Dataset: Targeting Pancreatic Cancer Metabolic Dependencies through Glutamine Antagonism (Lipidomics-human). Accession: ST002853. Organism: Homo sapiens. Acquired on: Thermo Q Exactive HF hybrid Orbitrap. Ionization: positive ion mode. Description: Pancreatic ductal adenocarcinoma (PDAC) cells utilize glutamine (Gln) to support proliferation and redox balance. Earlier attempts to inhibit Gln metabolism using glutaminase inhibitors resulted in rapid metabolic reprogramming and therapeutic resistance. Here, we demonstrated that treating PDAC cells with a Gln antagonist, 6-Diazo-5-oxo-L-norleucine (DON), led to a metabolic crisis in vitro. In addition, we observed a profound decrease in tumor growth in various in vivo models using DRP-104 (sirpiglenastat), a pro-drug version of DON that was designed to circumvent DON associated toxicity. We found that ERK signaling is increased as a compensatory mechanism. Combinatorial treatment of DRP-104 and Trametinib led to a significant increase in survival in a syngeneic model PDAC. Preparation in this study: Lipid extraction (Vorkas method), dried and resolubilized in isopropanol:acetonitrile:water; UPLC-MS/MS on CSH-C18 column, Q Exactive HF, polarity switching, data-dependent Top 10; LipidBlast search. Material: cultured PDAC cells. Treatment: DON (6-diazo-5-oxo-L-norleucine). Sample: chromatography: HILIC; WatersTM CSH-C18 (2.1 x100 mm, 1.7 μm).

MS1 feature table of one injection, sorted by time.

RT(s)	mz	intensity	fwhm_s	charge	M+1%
557	121.4654	2.0e5	13	-	-
557	77.7405	1.7e5	17	-	-
557	285.0821	1.6e5	16	-	-
557	220.0929	1.5e5	14	-	-
557	77.7748	1.3e5	5	-	-
557	121.5321	1.1e5	20	-	-
557	77.7184	6.9e4	7	-	-
557	71.0629	6.3e4	13	-	-
557	486.1347	5.6e4	20	-	-
557	235.0362	5.6e4	13	-	-
557	77.7072	3.4e4	16	-	-
557	219.0589	3.2e4	13	-	-
557	213.0544	2.8e4	14	-	-
557	93.4793	2.7e4	46	-	-
558	121.5121	1.5e5	10	-	-
558	485.9626	1.3e5	16	-	-
558	77.7758	1.1e5	16	-	-
558	77.7643	1.1e5	8	-	-
558	121.4450	1.0e5	8	-	-
558	121.4907	5.3e4	20	-	-
558	260.0368	4.2e4	11	-	-
558	74.0241	2.8e4	18	-	-
558	158.0925	2.6e4	13	-	-
558	242.0839	2.5e4	12	-	-
560	123.9549	1.6e5	58	-	-
560	127.0753	5.5e4	6	-	-
560	77.7178	4.7e4	38	-	-
560	189.1231	4.6e4	17	-	-
560	204.2201	3.4e4	6	-	-
560	121.5044	3.3e4	21	-	-
560	357.0723	3.2e4	8	-	-
560	77.7461	3.0e4	26	-	-
560	130.1324	2.7e4	11	-	-
560	98.9952	2.6e4	45	-	-
560	450.1528	2.3e4	8	-	-
561	70.0554	2.0e5	8	-	-
561	121.5093	1.6e5	8	-	-
561	77.7633	1.4e5	14	-	-
561	486.1279	3.1e4	8	-	-
561	101.9847	3.0e4	42	-	-
562	103.0329	1.2e5	26	-	-
562	77.7304	7.2e4	10	-	-
562	227.0480	2.3e4	19	-	-
564	124.0413	1.4e5	26	-	-
564	121.5122	1.4e5	7	-	-
564	121.4884	8.9e4	22	-	-
564	160.0969	5.6e4	23	-	-
564	165.0676	4.6e4	21	-	-
564	335.0908	4.3e4	8	-	-
564	126.0663	4.1e4	28	-	-
564	252.0478	2.7e4	24	-	-
565	70.0551	7.7e4	7	-	-
565	240.1420	2.5e4	43	-	-
565	181.4989	2.3e4	11	-	-
566	121.4649	1.3e5	13	-	-
566	77.7742	6.5e4	9	-	-
566	139.1191	3.5e4	38	-	-
566	339.3445	3.4e4	21	-	-
566	271.0813	3.2e4	20	-	-
566	115.0951	3.1e4	80	-	-
566	160.0757	2.9e4	15	-	-
566	194.1174	2.8e4	24	-	-
566	175.0579	2.6e4	13	-	-
566	143.0816	2.4e4	14	-	-
568	212.1497	1.1e5	18	-	-
568	401.1009	1.0e5	16	1	22
568	121.5106	1.0e5	13	-	-
568	171.1493	9.5e4	93	-	-
568	302.0804	7.8e4	15	-	-
568	121.4450	5.7e4	10	-	-
568	121.5327	5.3e4	6	-	-
568	193.0948	5.2e4	21	-	-
568	245.0766	4.1e4	19	-	-
568	77.0390	4.1e4	7	-	-
568	203.2751	3.7e4	46	-	-
568	119.0256	3.6e4	18	-	-
568	122.0685	3.1e4	11	-	-
568	359.2394	2.8e4	54	-	-
568	445.1636	2.7e4	15	-	-
568	120.0568	2.5e4	10	-	-
568	566.1972	2.4e4	7	-	-
568	217.1063	2.3e4	19	-	-
569	136.1042	1.9e5	13	-	-
569	98.0782	1.9e5	13	-	-
569	137.0598	1.2e5	16	-	-
569	212.1511	1.2e5	13	-	-
569	77.7626	9.4e4	9	-	-
569	114.0553	8.6e4	19	-	-
569	123.0687	8.6e4	13	-	-
569	121.4637	8.3e4	6	-	-
569	192.1561	7.7e4	13	-	-
569	119.0727	6.2e4	11	-	-
569	285.0206	5.6e4	17	-	-
569	100.1126	4.3e4	53	-	-
569	423.0829	4.2e4	18	-	-
569	132.0808	4.2e4	13	-	-
569	206.0811	4.1e4	10	-	-
569	260.0577	3.9e4	13	-	-
569	188.0705	3.6e4	19	-	-
569	582.1750	3.4e4	11	-	-
569	129.0647	3.3e4	17	-	-
569	126.0728	3.0e4	8	-	-
569	145.1309	2.6e4	11	-	-
569	174.1263	2.5e4	10	-	-
569	312.1080	2.4e4	14	-	-
569	234.1414	2.3e4	16	-	-
569	319.0446	2.3e4	20	-	-
571	107.0494	1.4e5	14	-	-
571	170.0925	1.0e5	16	-	-
571	183.0784	9.5e4	16	-	-
571	204.0721	9.4e4	11	-	-
571	148.0394	9.1e4	12	-	-
571	286.1031	8.8e4	21	-	-
571	109.0651	7.0e4	16	-	-
571	125.0824	5.0e4	46	-	-
571	125.1074	5.0e4	17	-	-
571	137.0727	3.2e4	9	-	-
571	108.0811	3.1e4	10	-	-
571	407.1053	2.8e4	16	-	-
571	287.0175	2.6e4	18	-	-
571	155.0705	2.5e4	22	-	-
571	216.2262	2.4e4	78	-	-
572	103.0547	1.3e5	14	-	-
572	165.0937	1.1e5	9	-	-
572	165.0173	1.1e5	13	-	-
572	101.0697	1.1e5	16	-	-
572	247.1285	9.1e4	11	-	-
572	173.0816	8.5e4	16	-	-
572	260.0201	7.0e4	22	-	-
572	164.0706	3.7e4	19	-	-
572	288.2024	3.0e4	21	-	-
572	220.0369	2.6e4	11	-	-
572	133.1054	2.3e4	28	-	-
572	139.0501	2.3e4	17	-	-
572	92.1109	2.3e4	58	-	-
574	121.5083	1.0e5	5	-	-
574	144.0963	7.4e4	16	-	-
574	77.0390	4.4e4	7	-	-
574	129.0918	4.3e4	18	-	-
574	411.1280	3.8e4	11	-	-
574	99.0558	3.2e4	10	-	-
574	205.0665	3.0e4	14	-	-
574	147.0116	2.8e4	17	-	-
574	426.1497	2.5e4	13	-	-
574	134.0812	2.4e4	15	-	-
575	136.0466	1.4e5	14	-	-
575	212.0385	1.0e5	21	-	-
575	165.0158	1.0e5	16	-	-
575	244.1290	7.7e4	15	-	-
575	123.0192	6.8e4	16	-	-
575	192.0594	5.8e4	14	-	-
575	240.1076	3.5e4	50	-	-
575	146.0813	3.4e4	17	-	-
575	207.1240	3.0e4	41	-	-
575	301.0465	3.0e4	20	-	-
575	130.1422	2.9e4	38	-	-
575	274.0913	2.8e4	16	-	-
575	114.0728	2.5e4	16	-	-
575	91.0390	2.5e4	17	-	-
575	244.0427	2.5e4	20	-	-
575	152.0709	2.3e4	20	-	-
575	192.1587	2.3e4	22	-	-
576	229.0791	3.3e4	20	-	-
576	260.1964	2.7e4	14	-	-
576	123.0691	2.3e4	8	-	-
578	285.0690	3.6e4	24	-	-
578	282.0021	2.9e4	26	-	-
580	165.0676	5.8e4	25	-	-
580	127.0728	5.2e4	37	-	-
580	233.0629	3.6e4	14	-	-
580	382.3155	3.2e4	38	-	-
580	195.9745	3.1e4	16	-	-
580	344.2272	2.6e4	23	-	-
582	102.0918	1.9e5	11	-	-
582	124.0414	1.6e5	21	-	-
582	121.4671	8.7e4	16	-	-
582	371.1122	8.7e4	14	-	-
582	258.1191	7.6e4	12	-	-
582	121.5106	7.0e4	8	-	-
582	197.1649	5.3e4	28	-	-
582	165.1135	5.0e4	23	-	-
582	161.6236	4.6e4	8	-	-
582	122.0066	4.5e4	22	-	-
582	121.4440	4.5e4	11	-	-
582	162.6036	4.0e4	8	-	-
582	203.1706	3.5e4	54	-	-
582	150.0773	3.3e4	19	-	-
582	161.6626	3.1e4	12	-	-
582	98.0969	2.9e4	51	-	-
582	106.0867	2.8e4	94	-	-
582	162.5643	2.8e4	11	-	-
583	163.1099	1.3e5	12	-	-
583	166.0975	6.5e4	24	-	-
583	344.0903	6.2e4	12	-	-
583	103.0395	6.2e4	13	-	-
583	96.9579	5.8e4	23	-	-
583	171.9595	5.4e4	15	-	-
583	77.7416	5.3e4	14	-	-
583	77.7757	4.5e4	19	-	-
583	198.0631	4.3e4	28	-	-
